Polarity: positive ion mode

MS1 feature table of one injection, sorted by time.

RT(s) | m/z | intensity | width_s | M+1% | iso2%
211 | 380.844 | 3.5e1 | 3 | - | -
212 | 149.933 | 6.4e1 | 39 | - | -
213 | 119.960 | 3.1e1 | 23 | - | -
214 | 130.160 | 6.0e1 | 4 | - | -
214 | 140.995 | 1.0e2 | 30 | - | -
215 | 125.964 | 5.9e1 | 10 | - | -
216 | 154.967 | 8.9e1 | 26 | - | -
217 | 108.964 | 3.2e1 | 22 | - | -
218 | 382.840 | 3.4e1 | 15 | - | -
218 | 178.991 | 4.6e1 | 19 | - | -
219 | 142.992 | 5.7e1 | 17 | - | -
219 | 118.962 | 3.0e1 | 28 | - | -
220 | 116.964 | 3.9e1 | 6 | - | -
220 | 147.937 | 6.8e1 | 23 | - | -
220 | 652.084 | 4.3e1 | 3 | - | -
220 | 384.840 | 3.6e1 | 13 | - | -
220 | 149.024 | 3.1e1 | 31 | - | -
221 | 197.050 | 1.3e2 | 3 | - | -
221 | 422.138 | 1.1e2 | 3 | - | -
221 | 794.136 | 7.6e1 | 3 | - | -
221 | 653.087 | 7.5e1 | 2 | - | -
221 | 763.206 | 7.2e1 | 2 | - | -
221 | 532.056 | 6.3e1 | 2 | - | -
221 | 845.148 | 4.7e1 | 3 | - | -
221 | 1229.247 | 3.1e1 | 2 | - | -
221 | 843.161 | 6.7e1 | 3 | - | -
222 | 130.967 | 4.6e1 | 31 | - | -
222 | 119.959 | 3.7e1 | 11 | - | -
223 | 507.994 | 6.7e1 | 3 | - | -
223 | 414.034 | 3.7e1 | 4 | - | -
224 | 481.993 | 6.2e1 | 3 | - | -
224 | 412.041 | 6.2e1 | 3 | - | -
224 | 521.206 | 5.2e1 | 3 | - | -
224 | 382.846 | 3.3e1 | 5 | - | -
224 | 423.127 | 7.4e1 | 3 | - | -
224 | 509.986 | 3.1e1 | 4 | - | -
225 | 157.006 | 9.6e1 | 3 | - | -
226 | 225.074 | 4.3e1 | 2 | - | -
226 | 380.842 | 3.0e1 | 6 | - | -
227 | 186.969 | 1.2e2 | 5 | - | -
227 | 281.060 | 4.2e1 | 3 | - | -
228 | 469.161 | 1.1e2 | 3 | - | -
228 | 147.933 | 6.2e1 | 17 | - | -
228 | 408.132 | 3.1e1 | 3 | - | -
228 | 469.157 | 1.3e2 | 3 | - | -
228 | 308.113 | 1.2e2 | 3 | - | -
229 | 328.030 | 1.2e2 | 2 | - | -
229 | 114.961 | 5.9e1 | 9 | - | -
229 | 233.083 | 9.2e1 | 2 | - | -
229 | 140.953 | 8.3e1 | 16 | - | -
229 | 333.028 | 7.3e1 | 4 | - | -
229 | 371.054 | 7.1e1 | 3 | - | -
231 | 380.106 | 7.2e1 | 4 | - | -
231 | 177.075 | 1.3e2 | 4 | - | -
231 | 382.098 | 1.2e2 | 4 | - | -
231 | 452.035 | 1.0e2 | 3 | 40 | -
231 | 381.109 | 8.3e1 | 2 | - | -
231 | 219.057 | 8.3e1 | 3 | - | -
231 | 478.211 | 7.8e1 | 3 | - | -
231 | 877.191 | 7.3e1 | 2 | - | -
231 | 455.041 | 6.5e1 | 3 | - | -
231 | 933.115 | 5.5e1 | 3 | - | -
231 | 185.071 | 5.3e1 | 4 | - | -
231 | 508.999 | 4.5e1 | 4 | - | -
231 | 527.999 | 4.1e1 | 3 | - | -
231 | 506.991 | 4.1e1 | 2 | - | -
231 | 479.079 | 4.1e1 | 3 | - | -
231 | 253.065 | 3.6e1 | 3 | - | -
232 | 269.058 | 1.1e2 | 3 | - | -
232 | 336.009 | 9.5e1 | 4 | - | -
232 | 566.989 | 3.3e1 | 6 | - | -
232 | 164.071 | 3.1e1 | 7 | - | -
232 | 568.984 | 3.1e1 | 3 | - | -
232 | 415.114 | 7.1e1 | 5 | - | -
232 | 186.078 | 6.5e1 | 4 | - | -
232 | 176.072 | 4.3e1 | 4 | - | -
232 | 559.061 | 3.1e1 | 5 | - | -
233 | 223.063 | 4.1e1 | 7 | - | -
234 | 207.065 | 8.7e1 | 3 | - | -
234 | 403.119 | 3.6e1 | 4 | - | -
235 | 741.225 | 4.9e1 | 5 | - | -
235 | 611.164 | 1.0e2 | 3 | - | -
235 | 291.174 | 8.4e1 | 2 | - | -
235 | 297.079 | 3.8e1 | 7 | - | -
236 | 489.131 | 1.0e2 | 4 | - | -
236 | 441.118 | 4.4e1 | 5 | - | -
237 | 409.183 | 1.2e2 | 2 | - | -
237 | 176.968 | 8.6e1 | 4 | - | -
237 | 189.127 | 5.8e1 | 3 | - | -
237 | 236.990 | 5.5e1 | 3 | - | -
237 | 163.111 | 3.3e1 | 4 | - | -
237 | 238.989 | 3.0e1 | 4 | - | -
237 | 440.112 | 6.9e1 | 3 | - | -
238 | 432.275 | 4.1e1 | 3 | - | -
238 | 140.997 | 9.0e1 | 5 | - | -
238 | 116.959 | 3.6e1 | 4 | - | -
239 | 100.012 | 9.3e1 | 100 | - | -
239 | 139.988 | 7.3e1 | 13 | - | -
240 | 186.969 | 1.2e2 | 5 | - | -
240 | 100.961 | 3.1e1 | 13 | - | -
